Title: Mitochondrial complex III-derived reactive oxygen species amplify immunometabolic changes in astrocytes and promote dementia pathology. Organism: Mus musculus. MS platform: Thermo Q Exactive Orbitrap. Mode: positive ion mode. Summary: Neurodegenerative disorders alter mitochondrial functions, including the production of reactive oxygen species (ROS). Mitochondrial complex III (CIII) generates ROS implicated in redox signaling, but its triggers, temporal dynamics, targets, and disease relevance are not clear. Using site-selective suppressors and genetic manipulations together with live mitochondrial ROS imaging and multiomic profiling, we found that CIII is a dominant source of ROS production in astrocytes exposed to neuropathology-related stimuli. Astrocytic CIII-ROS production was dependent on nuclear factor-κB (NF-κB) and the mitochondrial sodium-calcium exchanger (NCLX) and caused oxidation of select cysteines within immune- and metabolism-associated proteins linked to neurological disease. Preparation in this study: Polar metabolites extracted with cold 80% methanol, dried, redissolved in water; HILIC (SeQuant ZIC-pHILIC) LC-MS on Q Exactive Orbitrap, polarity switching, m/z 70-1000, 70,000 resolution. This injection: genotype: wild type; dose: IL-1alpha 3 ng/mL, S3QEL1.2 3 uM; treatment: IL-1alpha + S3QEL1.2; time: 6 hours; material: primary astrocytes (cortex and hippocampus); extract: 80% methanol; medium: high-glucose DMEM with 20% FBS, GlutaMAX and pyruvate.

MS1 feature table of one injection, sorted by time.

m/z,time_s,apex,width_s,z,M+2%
282.106,611,6.0e4,6,-,-
205.097,611,4.2e4,7,-,-
156.096,612,2.3e5,12,-,-
170.096,612,1.7e5,25,-,-
137.046,612,1.6e5,13,-,-
94.052,612,5.8e4,25,-,-
89.060,612,4.0e4,15,-,-
128.070,613,4.0e5,21,-,-
92.016,613,3.8e5,4,-,-
130.050,613,3.5e5,11,-,-
590.197,613,3.0e5,14,-,-
322.106,613,2.6e5,9,-,-
383.115,613,2.5e5,11,-,-
156.054,613,1.8e5,7,-,-
160.060,613,1.8e5,9,-,-
291.021,613,1.7e5,7,-,-
146.980,613,1.5e5,7,-,-
97.076,613,1.1e5,20,-,-
184.107,613,1.1e5,9,-,-
112.076,613,9.2e4,13,-,-
589.200,613,8.8e4,7,-,-
184.097,613,5.4e4,9,-,-
120.090,613,4.9e4,5,-,-
171.112,614,4.6e5,25,-,-
90.058,614,3.8e5,11,-,-
219.026,614,1.3e5,14,-,-
323.011,614,1.3e5,6,-,-
88.076,614,1.0e5,11,-,-
274.012,614,7.1e4,20,-,-
312.059,616,4.4e5,9,-,-
179.037,616,3.2e5,12,-,-
259.092,616,2.7e5,12,-,-
406.131,616,2.4e5,13,-,-
298.076,616,2.2e5,6,-,-
156.100,616,2.0e5,6,-,-
321.015,616,1.9e5,7,-,-
338.992,616,1.8e5,6,-,-
79.029,616,1.6e5,14,-,-
811.602,616,1.5e5,8,-,-
356.077,616,1.4e5,6,-,-
310.976,616,9.9e4,7,-,-
159.157,616,9.4e4,12,-,-
138.055,616,9.1e4,20,-,-
151.086,616,7.4e4,16,-,-
102.091,616,7.1e4,7,-,-
270.999,616,7.1e4,9,-,-
241.016,617,5.0e5,7,-,-
350.035,617,4.8e5,7,-,-
218.045,617,3.2e5,8,-,-
282.042,617,2.9e5,7,-,-
478.139,617,2.5e5,6,-,-
324.116,617,2.0e5,7,-,-
367.120,617,1.7e5,8,-,-
732.552,617,1.7e5,19,1,-
467.136,617,1.7e5,14,-,-
308.090,617,1.6e5,11,-,-
163.071,617,1.6e5,7,-,-
351.068,617,1.6e5,8,-,-
299.134,617,1.3e5,11,-,-
406.078,617,1.3e5,8,-,-
229.129,617,1.2e5,7,-,-
120.080,617,1.2e5,21,-,-
166.097,617,1.0e5,12,-,-
281.029,617,9.5e4,5,-,-
99.055,617,8.5e4,7,-,-
331.110,617,8.2e4,6,-,-
124.024,617,8.1e4,7,-,-
758.567,617,8.0e4,12,-,-
172.096,617,7.1e4,8,-,-
124.058,617,6.9e4,13,-,-
263.073,617,6.6e4,5,-,-
151.097,617,6.0e4,8,-,-
477.142,617,3.5e4,5,-,-
320.057,618,2.4e5,6,-,-
230.186,618,2.4e5,5,-,-
782.566,618,1.7e5,14,1,-
808.583,618,1.7e5,14,-,-
179.092,618,1.2e5,12,-,-
469.078,618,1.0e5,6,-,-
183.061,618,9.3e4,7,-,-
246.108,618,8.2e4,6,-,-
142.086,618,7.0e4,9,-,-
153.066,618,6.0e4,9,-,-
151.062,618,6.0e4,11,-,-
264.107,619,3.9e5,6,-,-
262.997,619,3.8e5,7,-,-
90.058,619,3.6e5,5,-,-
367.149,619,3.6e5,9,1,-
190.107,619,3.5e5,9,-,-
810.599,619,3.4e5,21,-,-
185.032,619,3.2e5,5,-,-
366.030,619,3.2e5,4,-,-
239.138,619,2.9e5,6,-,-
96.044,619,2.9e5,46,-,-
151.048,619,2.7e5,4,-,-
219.097,619,2.7e5,5,-,-
735.570,619,2.6e5,12,-,-
215.069,619,2.5e5,4,-,-
788.613,619,2.5e5,19,-,-
111.026,619,2.5e5,9,-,-
703.573,619,2.5e5,14,-,-
365.105,619,2.1e5,8,-,-
786.599,619,2.0e5,6,-,-
731.603,619,1.8e5,5,-,-
266.114,619,1.6e5,5,-,-
336.087,619,1.4e5,5,-,-
278.124,619,1.4e5,5,-,-
173.023,619,1.1e5,6,-,-
90.059,619,9.8e4,14,-,-
106.086,619,9.2e4,8,-,-
189.086,619,7.7e4,8,-,-
144.077,619,7.6e4,7,-,-
307.025,620,4.2e5,9,-,-
386.145,620,3.7e5,6,-,-
145.049,620,3.6e5,7,-,-
330.139,620,2.9e5,5,-,-
366.132,620,2.6e5,12,-,-
127.039,620,2.6e5,7,-,-
204.086,620,2.2e5,11,-,-
214.049,620,2.1e5,8,-,-
74.096,620,2.1e5,49,-,-
151.053,620,1.9e5,13,-,-
234.097,620,1.6e5,13,-,-
111.024,620,1.3e5,7,-,-
278.992,620,1.2e5,5,-,-
98.060,620,1.0e5,8,-,-
194.009,622,4.9e5,29,-,-
182.032,622,1.7e5,11,-,-
184.030,622,1.0e5,5,-,-
137.064,622,9.0e4,8,-,-
79.894,622,5.1e4,7,-,-
196.006,623,4.0e5,8,-,-
234.040,623,7.2e4,6,-,-
79.228,624,4.1e5,21,-,-
181.037,624,3.9e5,21,-,-
131.047,624,2.9e5,12,-,-
664.056,624,2.3e5,16,-,-
79.672,624,2.0e5,14,-,-
79.227,624,1.7e5,21,-,-
452.043,624,1.7e5,15,-,-
341.044,624,1.6e5,18,-,-
78.784,624,1.6e5,13,-,-
604.062,624,1.6e5,7,-,-
138.068,624,1.6e5,6,-,-
189.030,624,1.4e5,11,-,-
557.052,624,1.4e5,7,-,-
608.057,624,1.2e5,6,-,-
154.980,624,1.2e5,7,-,-
392.050,624,9.7e4,7,-,-
294.987,624,9.1e4,5,-,-
819.068,624,8.3e4,7,-,-
94.065,624,8.0e4,5,-,-
76.076,625,4.9e5,9,-,-
344.041,625,3.4e5,12,-,-
656.068,625,3.1e5,9,-,-
874.073,625,2.8e5,7,1,-
339.047,625,2.7e5,21,-,-
447.050,625,2.3e5,5,-,-
871.076,625,2.1e5,12,-,-
418.552,625,1.7e5,8,-,-
711.568,625,1.7e5,8,-,-
251.123,625,1.6e5,5,-,-
553.557,625,1.4e5,7,-,-
419.551,625,1.3e5,7,-,-
714.563,625,1.2e5,7,-,-
283.121,626,4.7e5,14,-,-
723.051,626,2.8e5,8,-,-
232.043,626,2.4e5,9,-,-
397.044,626,2.1e5,11,-,-
384.089,626,1.9e5,14,-,-
605.060,627,4.4e5,20,-,-
389.056,627,4.3e5,20,-,-
117.066,627,3.5e5,15,-,-
873.073,627,3.1e5,21,-,-
445.053,627,2.8e5,15,-,-
388.033,627,2.8e5,4,-,-
626.079,627,2.6e5,7,-,-
787.073,627,2.6e5,9,-,-
398.020,627,2.5e5,11,1,-
609.055,627,2.3e5,14,-,-
253.032,627,2.1e5,8,-,-
311.548,627,2.0e5,9,-,-
78.783,627,6.5e4,8,-,-
79.006,629,3.8e5,20,-,-
783.079,629,3.2e5,9,-,-
872.075,629,3.2e5,16,-,-
130.032,629,2.7e5,9,-,-
230.044,629,2.6e5,12,-,-
876.069,629,2.2e5,18,1,-
273.018,629,2.1e5,13,-,-
127.019,629,1.8e5,15,-,-
79.671,629,1.1e5,11,-,-
550.062,630,4.8e5,19,-,-
495.061,630,4.8e5,18,-,-
376.050,630,3.9e5,7,-,-
127.021,630,3.7e5,9,-,-
75.031,630,3.5e5,5,-,-
79.450,630,3.2e5,22,-,-
314.032,630,2.8e5,11,-,-
789.072,630,1.2e5,7,-,-
